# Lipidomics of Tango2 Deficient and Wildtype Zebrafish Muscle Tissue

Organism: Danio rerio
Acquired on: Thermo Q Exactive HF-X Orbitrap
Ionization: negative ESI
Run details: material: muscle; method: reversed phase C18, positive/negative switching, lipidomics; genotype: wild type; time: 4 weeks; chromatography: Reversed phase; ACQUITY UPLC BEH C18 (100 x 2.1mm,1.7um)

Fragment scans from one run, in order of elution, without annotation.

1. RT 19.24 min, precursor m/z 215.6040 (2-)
strong (>30%): 125.8724
medium (5-30%): 126.8801 157.8626
weak (<5%): 170.8695

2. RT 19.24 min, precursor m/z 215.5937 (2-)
strong (>30%): 125.8725
medium (5-30%): 126.8803 157.8625
weak (<5%): 170.8705

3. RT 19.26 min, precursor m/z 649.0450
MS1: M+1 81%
strong (>30%): 649.0463
medium (5-30%): 435.0233
weak (<5%): 52.0132 60.9345 213.0151 309.0098 327.0046 347.0135 356.4203 367.0197 387.0266 422.1488 521.0259 532.0261 580.0475 629.0377

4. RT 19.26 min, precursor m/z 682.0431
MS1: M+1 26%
strong (>30%): 213.0145 453.0342 682.0464
medium (5-30%): 60.9336 60.9368 143.0112 635.8908 650.0561
weak (<5%): 63.0029 107.0749 128.0977 171.0773 229.0106 308.7522 308.9570 542.2899

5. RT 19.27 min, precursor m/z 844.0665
strong (>30%): 60.5831 219.0097
medium (5-30%): 59.3719 63.6483 73.4845 109.3200 118.6545 122.0153 198.5880 200.3501 323.9846 374.5287

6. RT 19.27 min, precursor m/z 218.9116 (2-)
strong (>30%): 129.8665 160.8414 174.9896 198.9819 201.8348 201.8794 217.0159
medium (5-30%): 60.6650 61.9873 127.8695 128.8697 142.8974 158.8928 161.8572 170.9878 172.8826 175.0367 178.9926 184.8769 198.9999 202.8874 217.0418

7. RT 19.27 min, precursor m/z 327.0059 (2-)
strong (>30%): 327.0051
medium (5-30%): 217.0191 286.9911 306.9999
weak (<5%): 50.0407 53.6612 58.5450 60.6627 60.6656 80.2242 83.2678 88.8970 93.0197 201.1851 240.8141 278.9855

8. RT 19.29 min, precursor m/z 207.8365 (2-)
strong (>30%): 125.8725 127.8695 162.8386 163.8465
medium (5-30%): 157.8626 159.8596 207.8385
weak (<5%): 162.9825 163.9858 176.8581

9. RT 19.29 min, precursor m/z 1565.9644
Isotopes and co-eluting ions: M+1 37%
strong (>30%): 219.3476 1498.4236
medium (5-30%): 183.3128 210.8901 271.4307 327.5789 452.2708 516.1675 847.0755 1405.9364

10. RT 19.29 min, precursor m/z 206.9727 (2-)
strong (>30%): 118.9922 127.8695 162.9824
medium (5-30%): 75.0022 125.8724 157.8624 159.8598 162.8384 163.8464 174.8604 206.9720
weak (<5%): 164.8949

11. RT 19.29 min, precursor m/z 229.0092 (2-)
strong (>30%): 229.0096
medium (5-30%): 80.9158 125.8726 181.8976
weak (<5%): 60.9400 60.9433 70.8319 92.9945 99.9248 100.9249 128.0826 138.9637 142.9911 157.8616 159.0436 161.0010 182.9550 184.8766 185.0590 186.8730 188.9969 202.8869 204.8844 209.0031

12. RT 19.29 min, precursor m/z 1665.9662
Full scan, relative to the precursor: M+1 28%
strong (>30%): 613.0839 712.3410
medium (5-30%): 146.0411 167.5418 271.5358 497.3053 1407.9940

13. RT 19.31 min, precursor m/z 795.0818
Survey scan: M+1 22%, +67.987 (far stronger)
strong (>30%): 60.9333 249.2546 301.7105 795.0792
medium (5-30%): 632.3141

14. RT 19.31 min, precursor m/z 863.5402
strong (>30%): 100.0159 213.0146 435.0209 734.5121

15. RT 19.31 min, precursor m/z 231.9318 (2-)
strong (>30%): 99.9248 115.9195 116.9275 127.8696 143.9514 175.9415 181.8973 186.9346 187.9420
medium (5-30%): 57.0234 60.9385 60.9415 71.8820 84.9381 85.9455 86.4119 100.9258 100.9324 110.3295 111.1873 113.9409 128.8774 129.9356 130.9163 142.9439 144.9231 157.9310 159.8598 160.0456 180.9146 183.8941 185.9508 186.8733 186.9177 204.8835 218.9248

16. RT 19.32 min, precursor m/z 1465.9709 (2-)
strong (>30%): 108.2954 165.2209 213.5479 228.3091 234.1037 709.0122 709.1323 1305.9664

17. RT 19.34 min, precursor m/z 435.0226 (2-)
strong (>30%): 435.0233
weak (<5%): 53.6963 60.4408 60.7748 66.8763 77.2106 146.9605 174.9550 215.7644 215.7912 233.0066 258.3664 327.0071 347.0124 395.0065 415.0154

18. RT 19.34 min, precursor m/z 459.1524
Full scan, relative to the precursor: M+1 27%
strong (>30%): 245.0909
medium (5-30%): 60.9352 459.1530

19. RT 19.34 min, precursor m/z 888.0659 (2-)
strong (>30%): 215.1038
medium (5-30%): 78.5717 94.3138 122.7754 154.2002 157.7858 165.0547 169.2527 185.8916 749.1308

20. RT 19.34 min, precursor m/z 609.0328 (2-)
strong (>30%): 215.0940 609.0334
medium (5-30%): 60.9169
weak (<5%): 90.2155 105.0033 105.1509 163.5122 277.4287 295.6589 345.6891 495.9546

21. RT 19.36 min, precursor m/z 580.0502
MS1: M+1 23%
strong (>30%): 580.0500
medium (5-30%): 215.1786 367.0358
weak (<5%): 60.8891 60.9314 60.9346 96.9924 122.9052 156.1251 190.0281 215.1144 215.1447 215.2111 215.2361 358.8176 468.0867 491.0449 559.0355 560.0457

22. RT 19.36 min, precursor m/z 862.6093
strong (>30%): 213.0146 219.0698
medium (5-30%): 100.0680 368.3057 689.6863 746.6948

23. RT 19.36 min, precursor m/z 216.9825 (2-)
strong (>30%): 127.8695 216.9859
medium (5-30%): 61.9873 125.8726 126.8725 128.8769 145.0265 156.8940 159.8597 170.8865 172.9928 181.8969 219.4657
weak (<5%): 68.9946 140.8991 172.8676 184.8578 197.0041

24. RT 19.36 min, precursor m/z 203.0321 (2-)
strong (>30%): 159.0422 203.0324
medium (5-30%): 160.8926 221.8427
weak (<5%): 123.8770 160.0454 217.6022

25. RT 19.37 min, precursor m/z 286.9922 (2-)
strong (>30%): 286.9929
medium (5-30%): 217.6009 236.9963 266.9853
weak (<5%): 59.0239 60.6322 61.1616 63.1198 75.1603 129.6690 143.3867 179.1856 196.2169 218.9860 226.9918 239.2809 301.6643 305.0019

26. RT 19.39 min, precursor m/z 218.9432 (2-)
strong (>30%): 129.8665 160.8413 174.9898 201.8350 202.8864 215.2641
medium (5-30%): 60.8650 61.9874 127.8694 128.8698 143.8984 158.8921 159.8935 161.8563 170.9883 172.8832 175.0375 178.9924 184.8762 190.9907 198.9816 198.9994 201.8790 237.8562

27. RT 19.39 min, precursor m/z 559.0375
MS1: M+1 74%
strong (>30%): 559.0361
weak (<5%): 50.0464 68.9747 550.1287

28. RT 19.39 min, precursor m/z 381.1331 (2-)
strong (>30%): 381.1342
medium (5-30%): 154.0527 208.0759 218.8913 240.0653 340.9846
weak (<5%): 54.3552 60.5864 96.9590 123.3106 217.1044 296.1616 320.9968

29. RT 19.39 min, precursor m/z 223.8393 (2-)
strong (>30%): 223.8396
medium (5-30%): 178.8333
weak (<5%): 60.5806 61.8014 61.9874 65.2450 74.9893 82.0726 97.9302 99.9248 143.8648 149.8013 164.8360 175.1559 178.0955 186.8738 204.8845 205.8292 206.8808 219.0172 221.8431

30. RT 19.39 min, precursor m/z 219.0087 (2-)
strong (>30%): 61.9872 127.8693 129.8665 160.8418 174.9894 184.8763 198.9819 201.8341 201.8790 202.8872 219.0058
medium (5-30%): 128.8697 158.8932 161.8572 170.9869 172.8824 175.0370 178.9924

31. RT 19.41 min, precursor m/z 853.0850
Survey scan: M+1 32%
strong (>30%): 218.1752 853.0858
medium (5-30%): 109.1075 152.8696 212.7738 552.4202 556.1946 597.9615

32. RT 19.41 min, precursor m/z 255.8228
strong (>30%): 219.8455

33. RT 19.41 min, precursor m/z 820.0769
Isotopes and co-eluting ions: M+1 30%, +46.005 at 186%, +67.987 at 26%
strong (>30%): 218.0917 820.0747
medium (5-30%): 139.8441 178.9535 181.1681 367.7244 667.5225

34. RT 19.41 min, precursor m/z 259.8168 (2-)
strong (>30%): 221.8425 223.8394
medium (5-30%): 218.7049

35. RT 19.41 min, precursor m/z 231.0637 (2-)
strong (>30%): 159.0422 184.9500 231.0637
medium (5-30%): 99.9248 115.9195 116.9273 127.8693 140.9597 143.9508 156.9547 167.0675 175.9415 181.8968 186.9338 187.0736 187.9426 190.9923 202.8865 210.9986 218.6943
weak (<5%): 84.9376 100.9326 129.9349 142.9436 144.9232 147.0608 159.8596 182.8971 204.8835 210.9802

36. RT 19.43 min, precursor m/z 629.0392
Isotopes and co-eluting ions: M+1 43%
strong (>30%): 629.0394
medium (5-30%): 215.5952 215.6217
weak (<5%): 56.0321 60.7996 90.5513 98.5420 301.6601 609.0312

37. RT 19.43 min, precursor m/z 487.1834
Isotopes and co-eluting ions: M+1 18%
strong (>30%): 73.0397 259.1069 487.1840
medium (5-30%): 85.0397 173.0577 219.1261
weak (<5%): 97.9439 465.7564 476.3106

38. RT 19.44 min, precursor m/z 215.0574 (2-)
strong (>30%): 125.8725
medium (5-30%): 126.8803 157.8626 182.8596 194.9881
weak (<5%): 78.9178 122.8931 153.1279 170.8702

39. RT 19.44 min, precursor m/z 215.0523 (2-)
strong (>30%): 125.8724
medium (5-30%): 126.8802 157.8625 182.8595 194.9877
weak (<5%): 122.8933 170.8708

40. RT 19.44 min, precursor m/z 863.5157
strong (>30%): 60.9317 74.8755 76.8877 156.1531 213.0146 701.4837
